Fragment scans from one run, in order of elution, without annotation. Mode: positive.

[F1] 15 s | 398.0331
98.0645 5
130.0478 5
130.0859 5
147.1163 7
148.0044 100
148.0575 7
149.0065 7
150.0024 4
164.9323 4
169.9854 11
175.1261 6
180.9070 5
203.0527 9
217.0715 16
218.0777 4
271.0010 6
271.0877 4
275.0715 5

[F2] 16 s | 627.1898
164.0058 14
164.9280 17
169.9869 100
178.9482 15
180.8976 19
185.9590 41
191.0472 19
201.9359 14
220.0661 18
303.9577 18
311.9193 13
316.9818 49
346.9910 13
354.0717 13
355.9443 15
361.0036 30
363.0042 14
463.9682 19

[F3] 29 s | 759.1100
97.0200 3
110.0715 2
121.0647 40
122.0665 7
138.0919 22
392.0247 2
453.0538 3
477.9926 5
506.9889 3
540.0073 8
541.0037 3
549.1724 3
575.0049 3
617.1058 2
622.0275 100
623.0311 19
624.0345 5
625.0273 3

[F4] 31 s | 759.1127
121.0635 40
122.0668 5
138.0911 11
138.1104 3
196.0778 3
291.0609 2
329.9568 3
393.9630 3
441.0293 3
461.9987 3
477.9891 6
540.0048 7
540.9806 3
621.8834 3
622.0280 100
623.0295 15
624.0327 3
625.0524 3

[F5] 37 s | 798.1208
104.0148 2
128.0322 2
160.0755 100
161.0785 13
168.0649 2
177.1025 10
186.0793 2
190.1120 2
215.0946 2
256.0897 2
350.0063 2
434.1852 3
475.1979 2
572.1628 2
615.5588 2
622.0295 18
623.0290 2
796.3375 2

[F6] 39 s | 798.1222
97.0279 2
101.1308 2
131.0489 1
138.0543 3
160.0759 100
161.0787 10
177.1025 9
204.0841 2
230.1113 2
242.1577 2
282.1607 2
318.0611 1
336.9934 1
360.1123 1
427.0694 2
532.0648 2
622.0236 14
623.0289 3

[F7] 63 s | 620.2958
125.9925 5
289.9465 6
329.9583 5
331.9549 12
351.9613 8
353.9548 6
373.9644 6
393.9698 26
395.9713 5
413.9760 13
415.9717 11
455.9877 22
457.9800 7
475.9930 20
477.9886 35
540.0053 100
541.0079 13
558.0154 35

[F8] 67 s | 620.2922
287.9458 6
289.9434 10
291.9401 7
329.9566 6
331.9553 16
351.9603 11
353.9547 5
393.9703 21
413.9761 16
415.9720 15
455.9868 22
457.9829 8
475.9931 19
477.9885 43
540.0056 100
541.0095 10
558.0161 35
559.0194 6

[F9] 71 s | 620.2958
269.9367 6
287.9496 8
289.9445 7
290.9265 6
291.9375 6
331.9543 15
351.9583 10
353.9555 7
393.9713 29
413.9766 17
415.9713 16
455.9881 23
457.9827 7
475.9930 25
477.9891 40
540.0058 100
541.0084 12
558.0156 45

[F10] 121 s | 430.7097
86.0962 12
110.0713 5
130.0666 7
157.0767 31
158.0802 5
171.1496 5
173.1268 6
185.1643 7
199.1805 5
203.0822 100
204.0856 13
242.0719 6
268.0879 4
283.1034 5
284.0817 6
312.0791 7
316.1633 12
329.1065 16

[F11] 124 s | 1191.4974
337.2523 10
462.2674 100
463.2703 29
464.2678 7
478.2606 8
480.2769 68
481.2811 16
482.2776 5
498.2877 55
499.2908 17
514.2830 5
516.2976 15
517.2998 5
1013.5752 12
1014.5781 7
1031.5847 12
1032.5897 7
1111.5436 9

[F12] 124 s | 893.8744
126.0213 3
208.0652 3
319.2429 4
337.2519 18
338.2564 6
460.2507 3
462.2668 100
463.2693 28
464.2661 8
478.2605 6
479.2655 3
480.2766 39
481.2804 11
482.2766 3
498.2872 24
499.2895 7
500.2900 3
516.2963 4

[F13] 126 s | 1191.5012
337.2530 10
462.2669 100
463.2701 26
464.2673 7
478.2622 5
480.2772 71
481.2803 21
482.2772 6
498.2868 61
499.2905 17
500.2887 6
516.2968 17
1013.5771 11
1014.5781 7
1031.5856 11
1032.5906 8
1111.5422 9
1112.5471 5

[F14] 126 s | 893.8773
126.0222 4
208.0637 4
227.1443 4
319.2419 6
337.2517 24
338.2562 5
462.2659 100
463.2690 35
464.2667 9
465.2691 3
478.2633 4
480.2762 41
481.2792 17
482.2757 5
498.2858 25
499.2893 8
500.2868 3
516.2974 5

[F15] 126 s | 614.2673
126.0217 12
199.1482 3
208.0630 9
209.1330 6
213.1642 5
227.1434 10
227.1801 4
241.1949 6
319.2415 14
337.2522 43
338.2558 11
352.1561 4
462.2661 100
463.2686 30
464.2669 10
480.2758 19
481.2777 5
498.2857 5

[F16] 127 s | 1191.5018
337.2483 12
462.2658 100
463.2677 21
464.2639 6
480.2767 68
481.2805 24
482.2760 7
498.2873 43
499.2879 15
500.2893 7
516.2986 14
1013.5816 8
1014.5753 4
1031.5898 10
1032.5895 7
1111.5458 9
1112.5422 5
1113.5403 5

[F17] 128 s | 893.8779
126.0207 15
159.1210 9
208.0626 9
243.0870 10
296.1286 8
337.2512 14
338.2565 7
450.2680 7
462.2658 100
463.2717 26
464.2710 10
480.2776 79
481.2791 20
482.2826 7
498.2809 22
499.2894 12
516.2994 7
698.3768 8

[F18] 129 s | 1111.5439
126.0224 4
187.1068 9
337.2512 14
338.2557 4
462.2664 100
463.2687 31
464.2671 10
480.2772 85
481.2811 25
482.2781 10
498.2851 43
499.2902 15
500.2882 4
516.2986 11
517.3043 4
1013.5790 4
1031.5826 6
1032.5873 3

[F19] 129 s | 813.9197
126.0218 19
180.1009 4
208.0638 9
319.2413 15
337.2526 37
338.2561 11
355.2643 14
356.2601 4
450.2659 6
462.2659 100
463.2699 27
464.2701 7
480.2760 96
481.2795 31
482.2766 6
498.2864 16
499.2910 10
516.3003 6

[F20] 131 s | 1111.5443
126.0242 4
337.2514 19
462.2654 100
463.2695 28
464.2656 10
478.2613 8
480.2751 64
481.2805 22
482.2811 5
496.2697 19
498.2879 40
499.2899 11
500.2945 7
514.2816 12
516.2960 7
1029.5732 4
1030.5718 4
1031.5884 5

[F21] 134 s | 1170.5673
343.1649 8
344.1700 3
464.2800 1
466.2302 1
467.2401 2
468.2483 3
469.2564 2
591.3169 100
592.3198 37
593.3308 52
594.3347 17
595.3400 4

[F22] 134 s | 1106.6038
337.2512 2
343.1650 13
344.1699 5
462.2675 3
464.2818 3
466.2316 3
467.2424 4
468.2504 3
469.2541 5
480.2743 3
481.2782 1
498.2879 3
512.2729 2
591.3167 100
592.3199 43
593.3303 65
594.3343 18
595.3395 4

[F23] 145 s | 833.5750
180.1022 8
215.1385 9
229.1640 9
245.1580 10
278.1892 11
351.2285 12
353.2466 61
354.2496 23
355.2593 10
369.2406 13
371.2563 100
372.2618 27
373.2724 38
387.2536 19
389.2639 27
427.2395 14
464.2803 22
465.2818 9

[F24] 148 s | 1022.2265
149.1297 4
159.1186 4
165.1253 4
213.1635 5
241.1940 5
320.2369 4
337.2528 16
355.1833 5
355.2624 97
356.2667 27
357.2666 5
373.2744 100
374.2765 35
375.2860 10
391.2797 8
392.2769 6
454.8061 4
818.5865 4

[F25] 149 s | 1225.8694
335.2367 1
337.2524 4
338.2551 1
353.2479 5
354.2508 2
355.2640 54
356.2672 11
357.2701 1
371.2581 3
373.2745 100
374.2773 22
375.2793 2
389.2680 6
390.2713 2
391.2839 11
392.2871 3
817.5799 2
818.5841 1

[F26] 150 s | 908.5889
126.0217 2
215.1805 3
321.2563 3
339.2671 7
354.2492 3
373.2764 3
383.2930 5
385.3105 3
389.2683 3
464.2829 100
465.2858 40
466.2833 9
467.2838 3
482.2937 21
483.2950 6
484.2985 2
500.3009 13
501.3026 4

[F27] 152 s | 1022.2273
159.1172 3
319.2416 1
337.2527 7
338.2547 2
343.2631 2
355.2635 63
356.2667 15
357.2689 2
373.2741 100
374.2772 22
375.2795 3
391.2842 70
392.2868 14
393.2887 2
817.5790 4
818.5825 2

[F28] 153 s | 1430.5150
337.2526 4
343.2616 1
355.2634 41
356.2661 10
357.2690 2
373.2740 99
374.2768 23
375.2798 3
391.2842 100
392.2873 28
393.2898 4
799.5675 1
817.5792 24
818.5817 14
819.5857 4

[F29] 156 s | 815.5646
159.1172 7
335.2370 28
336.2405 7
337.2510 8
343.2624 20
353.2479 100
354.2504 30
355.2621 53
356.2661 14
371.2581 72
372.2608 16
373.2732 36
374.2766 10
389.2680 73
390.2708 18
391.2791 8
407.2779 43
408.2804 11

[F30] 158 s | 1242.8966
355.2640 29
356.2666 6
373.2751 100
374.2778 24
375.2810 3
391.2846 10
392.2878 3
409.2948 1
426.3219 60
427.3244 13
428.3271 2
431.2767 3
799.5713 4
800.5746 2
817.5820 29
818.5846 13
819.5866 3
834.6053 2

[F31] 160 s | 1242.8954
355.2635 45
356.2670 11
373.2745 100
374.2771 22
375.2794 3
391.2840 13
392.2870 3
426.3216 85
427.3243 20
428.3257 3
431.2763 4
799.5703 6
800.5726 3
817.5806 36
818.5839 19
819.5875 5
834.6055 4
835.6082 2

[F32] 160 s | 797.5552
159.1177 2
245.1531 4
259.1708 2
319.2427 2
335.2379 3
337.2530 4
343.2618 2
353.2471 12
354.2502 3
355.2635 100
356.2661 24
357.2689 3
371.2571 9
372.2617 3
373.2735 33
374.2759 10
389.2680 13
390.2712 4

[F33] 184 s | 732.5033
119.0852 1
184.0744 1
252.2652 1
264.2685 1
270.2779 1
282.2794 15
283.2823 4
300.2898 20
301.2929 5
318.3004 100
319.3038 22
320.3057 2

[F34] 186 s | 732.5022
121.0950 2
130.0865 2
149.1334 2
184.0714 6
234.1504 2
240.2683 2
252.2671 2
270.2781 2
282.2795 21
283.2843 3
300.2889 30
301.2895 7
308.2966 3
318.2999 100
319.2495 2
319.3037 25
320.3050 6
437.1926 2

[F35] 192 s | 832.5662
155.0114 4
198.0505 2
216.0634 9
268.2629 8
299.2576 100
300.2608 20
301.2679 2
357.2784 5
358.2820 2
379.2256 9
380.2242 2
401.3412 4
402.3416 2
422.2649 26
423.2691 4
440.2757 63
441.2797 13
442.2759 2

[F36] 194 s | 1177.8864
195.1387 2
215.1799 2
321.2576 2
339.2689 14
340.2719 3
357.2803 100
357.9004 5
358.2473 2
358.2833 68
359.2854 6
375.2902 48
376.2929 10
393.2999 4
767.5798 5
768.5839 3
785.5922 28
786.5955 19
787.5975 4

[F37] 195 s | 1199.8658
413.2662 4
414.2680 1
415.2821 100
416.2857 27
417.2876 4
433.2927 24
434.2953 7
807.5721 15
808.5752 8
809.5781 2

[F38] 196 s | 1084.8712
184.0766 3
211.2055 4
252.2693 2
265.2553 1
282.2799 100
283.2827 25
284.2871 1
300.2891 76
301.2929 15
302.3029 8
303.3077 2

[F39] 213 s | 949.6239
104.1069 13
105.1087 1
184.0738 30
185.0772 2
478.3285 6
479.3331 2
496.3394 100
497.3420 25
498.3450 6

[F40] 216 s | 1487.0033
104.1071 8
184.0739 9
478.3289 3
496.3401 100
497.3427 23
498.3455 4
510.3540 2
599.4375 3
600.4419 1
991.6708 48
992.6745 26
993.6752 8
994.6807 2
1486.9982 1

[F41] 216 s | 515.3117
86.0965 2
104.1071 38
105.1102 2
146.9818 22
164.9919 1
176.9930 2
184.0736 3
216.9808 3
240.0991 2
313.2736 28
314.2775 2
415.2212 3
459.2475 100
460.2509 11
478.2608 2
478.3296 4
485.7741 1
515.3103 2

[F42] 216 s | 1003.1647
104.1070 43
105.1099 2
184.0737 31
185.0747 3
459.2487 26
460.2506 6
478.3259 6
496.3396 100
497.3428 30
498.3431 5
508.3396 3
510.3543 5
518.3201 65
519.3245 24
520.3250 5
991.6714 14
992.6746 8
993.6785 3

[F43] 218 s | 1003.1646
104.1071 30
184.0741 33
313.2769 2
459.2480 23
460.2532 6
478.3282 5
496.3405 100
497.3423 27
498.3456 5
508.3378 3
510.3570 3
518.3217 70
519.3241 21
520.3275 3
599.4368 3
991.6711 16
992.6744 7
993.6718 2

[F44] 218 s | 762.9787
104.1066 100
105.1120 6
146.9821 6
184.0747 32
240.0978 6
313.2714 7
459.2479 29
460.2556 5
478.2594 5
478.3300 15
479.3275 5
485.7734 5
486.2702 5
515.3118 28
515.8137 11
516.3185 7
518.3198 26
762.9788 20

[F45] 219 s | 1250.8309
104.1071 35
184.0743 38
459.2469 12
478.3308 7
496.3391 100
497.3419 26
498.3437 6
510.3548 4
518.3209 60
519.3246 18
520.3276 5
599.4400 3
991.6688 23
992.6737 13
993.6759 5
1013.6542 22
1014.6549 12
1015.6599 3

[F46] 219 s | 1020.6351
104.1071 21
105.1099 2
184.0744 100
185.0776 6
478.3295 6
479.3331 2
496.3392 66
497.3422 20
498.3449 4
510.3561 2
518.3185 1
522.3549 24
523.3575 10
524.3605 3
536.3713 1
1017.6876 8
1018.6875 7
1020.6406 3

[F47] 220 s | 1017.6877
104.1072 19
184.0745 100
185.0776 5
459.2490 11
460.2531 5
478.3296 4
496.3400 54
497.3417 14
498.3443 2
518.3214 19
519.3250 10
520.3270 3
522.3551 33
523.3584 11
524.3616 2
1013.6496 2
1014.6557 3
1017.6844 12

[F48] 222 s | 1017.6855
104.1071 17
125.0014 2
184.0740 100
185.0764 7
459.2484 3
460.2522 2
478.3287 3
496.3386 56
497.3411 18
498.3422 3
504.3378 2
518.3194 4
519.3214 2
522.3539 49
523.3577 15
524.3597 3
544.3345 3
1017.6860 15

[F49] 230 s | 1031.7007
104.1070 35
184.0738 69
185.0776 9
258.1095 2
485.2650 4
492.3451 8
504.3436 6
510.3547 92
511.3577 30
512.3599 5
522.3539 100
523.3588 30
524.3608 7
525.3689 3
532.3315 3
544.3352 7
545.3463 4
1031.7003 23

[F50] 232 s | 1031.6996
104.1064 22
184.0735 57
185.0769 5
485.2596 2
492.3452 4
493.3442 2
504.3453 8
510.3548 89
511.3593 28
512.3555 6
522.3544 100
523.3567 29
524.3585 7
532.3345 3
533.3481 3
536.3693 2
544.3369 6
1031.7006 25

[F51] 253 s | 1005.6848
104.1073 12
184.0739 83
185.0769 5
258.1079 1
341.3045 4
482.3264 2
483.3255 1
487.2782 1
506.3610 6
507.3609 1
524.3707 100
525.3732 26
526.2913 2
526.3756 6
527.3773 1
546.3492 3

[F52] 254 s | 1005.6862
104.1069 10
184.0741 37
185.0775 2
341.3055 1
506.3595 5
507.3643 2
524.3707 100
525.3736 28
526.3765 7
546.3527 1

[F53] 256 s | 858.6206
104.1081 32
142.0252 9
184.0747 28
282.2886 8
310.3099 23
341.1742 8
341.3048 100
342.3078 29
421.2701 18
464.3150 20
482.3237 39
483.3301 16
487.2814 26
488.2800 13
524.3768 9
546.3494 28
547.3456 16
562.3015 8

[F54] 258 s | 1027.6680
104.1060 41
341.3066 7
426.3645 7
445.7979 6
453.3007 5
480.2039 5
480.2475 9
487.2808 46
488.2821 21
506.3591 10
510.5294 5
524.3677 32
525.3702 9
526.3395 5
546.3528 100
547.3062 5
547.3535 29
548.3566 12

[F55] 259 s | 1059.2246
104.1066 50
105.1093 3
184.0738 38
185.0791 3
487.2804 27
488.2821 9
506.3596 6
524.3703 100
525.3743 33
526.3780 8
536.3700 3
538.3810 4
546.3524 79
547.3565 25
548.3602 4
627.4737 3
1047.7306 13
1048.7369 13

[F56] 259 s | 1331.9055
104.1069 38
184.0743 24
487.2797 19
488.2873 7
524.3708 11
525.3710 3
538.3879 4
546.3522 100
547.3569 28
548.3568 4
806.5665 6
807.5686 4
1066.7040 3
1067.2186 4
1069.7164 30
1070.7233 18
1071.7202 7
1329.9324 3

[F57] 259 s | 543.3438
86.0961 3
104.1068 32
105.1110 1
146.9824 21
164.9933 2
176.9929 2
184.0745 1
341.3043 18
342.3090 2
443.2520 3
487.2796 100
488.2827 13
506.3577 3
513.8090 1

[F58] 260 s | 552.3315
104.1065 20
105.1122 7
124.9980 8
184.0736 100
185.0765 9
186.0759 6
254.9553 8
258.0028 6
282.0055 4
300.0153 8
302.0112 5
314.0291 4
330.0275 5
506.3615 10
507.3550 4
524.2624 7
524.3694 13
525.3730 5

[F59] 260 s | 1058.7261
86.0956 3
104.1069 37
105.1096 3
184.0745 30
185.0783 3
487.2792 29
488.2821 8
506.3611 8
524.2636 3
524.3712 100
525.3747 33
526.3774 6
538.3898 3
546.3527 68
547.3563 25
548.3580 4
1047.7351 10
1048.7321 7

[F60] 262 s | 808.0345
104.1072 33
105.1109 3
125.0010 3
146.9814 9
164.9919 2
184.0734 100
185.0761 5
341.3032 3
487.2787 53
488.2813 9
524.3657 4
525.3797 2
543.3396 2
544.3469 3
546.3522 39
547.3535 13
805.0286 3
805.5183 3

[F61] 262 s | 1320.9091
104.1067 35
105.1075 7
184.0752 28
487.2794 21
488.2787 6
506.3619 8
524.3707 100
525.3732 45
526.3781 11
538.3876 8
546.3536 50
547.3560 16
548.3549 9
627.4692 6
1047.7314 28
1048.7440 13
1069.7188 24
1070.7120 15

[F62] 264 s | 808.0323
86.0968 2
104.1063 18
105.1105 2
124.9997 2
146.9819 3
184.0739 100
185.0778 8
313.2739 1
341.3085 3
487.2794 29
488.2809 11
489.2861 4
524.3694 2
543.3491 2
543.8502 2
546.3530 26
547.3565 10
548.3455 4

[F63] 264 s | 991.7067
104.1063 13
184.0732 40
185.0780 3
186.0776 1
258.1143 2
259.1423 1
341.3026 1
487.2792 3
506.3595 6
507.3573 3
508.3725 1
524.3691 100
525.1906 2
525.3740 29
525.6906 1
526.3768 8
546.3531 4
547.3568 2

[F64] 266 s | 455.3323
98.0644 5
105.0635 5
115.0358 22
116.0700 5
121.0639 5
121.0942 5
163.1144 5
172.0949 6
177.1214 5
184.0701 8
217.2467 5
241.2013 5
252.2389 4
272.2418 5
324.2487 5
363.2709 5
364.2973 4
455.3342 100

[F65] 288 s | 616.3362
133.0895 23
140.0685 43
165.9421 11
177.1130 23
184.0718 15
280.0938 10
297.0930 27
310.1012 21
325.0658 9
326.0781 13
331.9500 10
344.0858 17
415.2545 36
416.2545 10
554.3469 10
600.3214 9
614.3795 14
616.3404 100

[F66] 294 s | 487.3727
93.0734 3
119.0866 5
157.0951 3
187.0767 3
188.1241 4
193.0283 3
194.0450 3
197.0843 11
221.1236 3
244.8864 4
262.0645 4
395.1543 3
396.3150 3
469.1880 3
470.3610 4
484.3972 3
485.3564 7
487.3683 100

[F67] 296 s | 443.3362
83.0825 4
85.0219 4
111.0495 4
120.0687 4
137.0315 4
144.0922 8
145.0215 4
145.1057 4
165.0893 10
179.0668 7
266.2753 4
310.2080 4
383.3173 4
384.9950 4
426.3418 5
438.8449 4
441.2426 4
443.3332 100

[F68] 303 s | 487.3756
105.0716 5
138.0583 11
139.0536 5
171.0417 5
196.1170 4
205.0569 5
347.1972 3
390.2449 5
399.3372 5
435.2774 5
443.2321 5
469.3707 6
484.4131 3
485.3313 5
485.3978 3
487.3736 100

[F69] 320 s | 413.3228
97.1045 8
106.0596 5
140.0654 7
147.0671 7
159.1192 8
162.0912 6
163.1018 7
173.0139 7
173.0793 8
201.1295 6
201.1662 6
219.1353 6
247.2355 6
298.2534 8
321.2599 8
324.3279 8
341.2440 6
413.3217 100

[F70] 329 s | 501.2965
105.0696 3
123.0392 2
124.0751 2
144.1021 2
155.0303 2
172.0434 2
173.0740 2
186.1055 3
295.2003 2
309.2407 2
335.1866 2
341.3027 2
343.1815 2
371.2610 2
405.3016 3
486.2647 2
499.4669 2
501.2970 100

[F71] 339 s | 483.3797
85.0268 4
95.0860 4
101.0628 4
116.0743 4
130.0834 4
130.1478 3
165.0897 5
183.8544 3
195.1172 4
208.1367 4
227.0975 4
286.2132 3
310.3166 3
321.2787 4
341.3018 4
453.3651 5
466.3538 3
483.3794 100

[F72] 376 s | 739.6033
87.1032 2
146.9817 3
184.0738 51
185.0770 9
186.0778 7
314.2861 2
381.2972 100
382.2993 29
383.3025 5
526.3439 2
535.4688 3
536.4767 4
557.4557 2
558.4565 4
599.4995 2
601.4855 2
681.3863 2
681.4453 3

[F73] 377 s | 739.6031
95.0848 4
108.0005 4
119.0887 4
124.9971 4
146.9825 12
147.1080 4
184.0739 100
185.0786 18
186.0797 12
187.0791 6
217.0940 4
381.2364 7
381.2964 96
382.3008 29
383.3004 6
681.4432 5
683.4687 5
737.5769 5

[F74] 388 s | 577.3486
107.0652 5
109.0988 6
171.1331 6
175.0788 6
184.0762 16
185.1344 7
197.0778 6
198.0814 7
219.0616 5
243.0624 5
264.1285 6
275.0915 7
282.2819 6
309.1638 6
315.1660 6
391.2687 5
519.3090 6
577.3470 100

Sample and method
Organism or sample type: Mus musculus
MS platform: impact
Genotype: ApoE knockout
Material: feces
Study: ApoE-Knockout Mice Hypoxia Antibiotics
Tags: Fecal, Mouse, Hypoxia
Accession: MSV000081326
